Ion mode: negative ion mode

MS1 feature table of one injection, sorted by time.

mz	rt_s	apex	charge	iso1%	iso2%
260.852	888	9.1e0	-	-	-
202.882	889	1.9e1	-	-	-
340.844	891	1.3e1	-	-	-
145.894	891	1.2e1	-	-	-
182.930	892	2.3e1	-	-	-
125.926	892	1.4e1	-	-	-
240.897	893	3.0e1	-	-	-
118.923	893	2.7e1	-	-	-
262.803	893	1.9e1	-	-	-
146.894	894	2.5e1	-	-	-
240.856	895	3.4e1	-	-	-
744.464	895	2.3e1	-	-	-
242.894	896	2.8e1	-	-	-
136.887	896	1.8e1	-	-	-
102.962	896	1.4e1	-	-	-
199.889	896	1.1e1	-	-	-
831.487	897	2.1e1	-	-	-
637.137	897	1.1e1	-	-	-
182.933	898	2.8e1	-	-	-
127.927	899	1.0e1	-	-	-
216.848	900	2.1e1	-	-	-
476.158	901	1.4e1	-	-	-
244.854	902	3.8e1	-	-	-
174.858	902	3.0e1	-	-	-
236.863	903	2.5e1	-	-	-
831.473	903	2.4e1	-	-	-
242.860	904	4.0e1	-	-	-
264.807	904	2.1e1	-	-	-
196.895	904	1.8e1	-	-	-
169.869	904	1.8e1	-	-	-
262.805	905	2.8e1	-	-	-
744.475	906	1.9e1	-	-	-
222.850	906	1.6e1	-	-	-
243.807	906	1.0e1	-	-	-
144.891	907	2.7e1	-	-	-
187.879	907	1.2e1	-	-	-
485.274	908	3.5e1	-	-	-
134.890	908	3.0e1	-	-	-
178.843	908	2.5e1	-	-	-
208.820	908	1.2e1	-	-	-
176.853	909	2.1e1	-	-	-
144.918	909	2.0e1	-	-	-
143.894	910	2.8e1	-	-	-
241.856	910	2.4e1	-	-	-
126.900	910	2.3e1	-	-	-
202.885	911	1.4e1	-	-	-
715.152	911	1.3e1	-	-	-
342.842	911	1.0e1	-	-	-
112.980	912	4.1e1	-	-	-
234.863	912	2.1e1	-	-	-
476.144	912	1.4e1	-	-	-
485.265	913	2.9e1	-	-	-
239.862	913	2.1e1	-	-	-
167.872	913	1.4e1	-	-	-
238.863	915	4.0e1	-	-	-
216.848	916	2.6e1	-	-	-
144.919	916	1.7e1	-	-	-
169.873	916	1.6e1	-	-	-
101.965	916	1.3e1	-	-	-
158.887	917	4.2e1	-	-	-
325.170	917	3.7e1	-	-	-
199.847	917	2.8e1	-	-	-
259.812	917	2.7e1	-	-	-
457.304	918	3.9e1	-	-	-
925.203	918	2.7e1	-	-	-
262.806	918	2.1e1	-	-	-
118.923	919	3.1e1	-	-	-
236.860	919	2.6e1	-	-	-
126.904	919	1.7e1	-	-	-
196.893	919	1.2e1	-	-	-
160.927	920	3.6e1	-	-	-
174.856	921	2.7e1	-	-	-
237.863	922	3.2e1	-	-	-
322.774	922	1.9e1	-	-	-
140.896	923	2.1e1	-	-	-
190.878	923	1.8e1	-	-	-
241.853	923	1.4e1	-	-	-
685.158	923	1.3e1	-	-	-
325.174	924	3.7e1	-	-	-
169.875	924	3.1e1	-	-	-
136.885	924	2.0e1	-	-	-
477.137	924	1.9e1	-	-	-
146.893	926	3.2e1	-	-	-
278.981	926	1.4e1	-	-	-
186.883	926	9.1e0	-	-	-
260.811	927	3.0e1	-	-	-
261.805	927	1.9e1	-	-	-
276.779	927	1.3e1	-	-	-
927.219	927	1.1e1	-	-	-
144.889	928	3.5e1	-	-	-
334.778	928	1.0e1	-	-	-
178.842	929	2.5e1	-	-	-
805.595	929	2.4e1	-	-	-
236.864	930	1.9e1	-	-	-
167.875	930	1.9e1	-	-	-
457.302	930	1.0e1	-	-	-
200.854	931	3.7e1	-	-	-
126.900	931	1.9e1	-	-	-
188.880	933	1.6e1	-	-	-
505.129	933	1.2e1	-	-	-
242.811	934	1.4e1	-	-	-
187.882	934	1.2e1	-	-	-
486.266	934	1.1e1	-	-	-
503.131	935	1.1e1	-	-	-
380.719	935	9.1e0	-	-	-
260.808	936	2.1e1	-	-	-
178.837	937	2.5e1	-	-	-
196.893	937	1.5e1	-	-	-
485.265	938	3.1e1	-	-	-
927.175	938	1.5e1	-	-	-
789.188	939	2.7e1	-	-	-
742.454	939	2.2e1	-	-	-
148.898	939	1.6e1	-	-	-
714.157	940	2.9e1	-	-	-
637.133	941	1.7e1	-	-	-
926.207	943	3.2e1	-	-	-
475.147	943	2.0e1	-	-	-
242.864	944	3.1e1	-	-	-
174.859	944	2.4e1	-	-	-
169.872	944	2.0e1	-	-	-
260.810	945	1.8e1	-	-	-
236.863	946	1.6e1	-	-	-
741.449	947	3.0e1	-	-	-
126.901	947	2.8e1	-	-	-
182.984	947	1.8e1	-	-	-
473.120	947	1.2e1	-	-	-
169.981	947	8.1e0	-	-	-
156.888	948	3.8e1	-	-	-
790.178	948	1.5e1	-	-	-
178.940	948	1.1e1	-	-	-
242.810	948	1.0e1	-	-	-
182.978	949	1.8e1	-	-	-
167.870	949	1.4e1	-	-	-
222.845	950	2.4e1	-	-	-
216.847	950	2.4e1	-	-	-
144.887	951	3.1e1	-	-	-
594.159	951	2.1e1	-	-	-
136.887	951	1.8e1	-	-	-
198.893	952	2.1e1	-	-	-
743.452	952	1.9e1	-	-	-
160.929	952	1.4e1	-	-	-
201.852	953	1.9e1	-	-	-
132.919	953	1.8e1	-	-	-
742.462	953	1.0e1	-	-	-
118.923	954	3.3e1	-	-	-
114.931	954	2.5e1	-	-	-
278.984	954	2.3e1	-	-	-
125.925	954	1.4e1	-	-	-
239.867	955	1.8e1	-	-	-
258.975	955	1.6e1	-	-	-
178.839	956	2.7e1	-	-	-
245.809	956	1.3e1	-	-	-
260.802	956	1.2e1	-	-	-
132.865	956	5.1e0	-	-	-
594.146	957	2.6e1	-	-	-
638.132	957	7.1e0	-	-	-
926.200	958	3.8e1	-	-	-
118.921	959	2.8e1	-	-	-
174.858	960	1.4e1	-	-	-
187.883	960	9.1e0	-	-	-
523.320	960	9.1e0	-	-	-
242.861	961	2.1e1	-	-	-
142.881	961	1.7e1	-	-	-
811.163	961	1.0e1	-	-	-
262.811	962	2.2e1	-	-	-
146.891	962	1.9e1	-	-	-
298.813	962	1.1e1	-	-	-
322.757	963	1.1e1	-	-	-
265.134	963	7.7e0	-	-	-
144.884	964	2.3e1	-	-	-
219.979	964	1.9e1	-	-	-
258.811	964	1.6e1	-	-	-
218.819	965	2.9e1	-	-	-
691.497	966	1.7e1	-	-	-
259.814	966	1.5e1	-	-	-
136.889	967	2.1e1	-	-	-
125.923	967	1.2e1	-	-	-
156.890	968	2.8e1	-	-	-
143.896	968	2.0e1	-	-	-
169.873	968	1.9e1	-	-	-
142.884	968	1.6e1	-	-	-
517.112	968	1.1e1	-	-	-
148.894	968	1.0e1	-	-	-
926.207	969	2.7e1	-	-	-
216.849	969	2.3e1	-	-	-
184.855	970	2.4e1	-	-	-
167.872	970	1.3e1	-	-	-
219.974	971	2.4e1	-	-	-
169.981	971	1.5e1	-	-	-
925.187	972	4.2e1	-	-	-
161.889	972	2.7e1	-	-	-
174.857	972	1.4e1	-	-	-
807.602	972	1.1e1	-	-	-
714.162	973	2.3e1	-	-	-
220.816	973	1.4e1	-	-	-
184.862	974	2.5e1	-	-	-
102.930	974	2.1e1	-	-	-
613.376	974	9.1e0	-	-	-
158.886	975	2.3e1	-	-	-
132.918	975	2.1e1	-	-	-
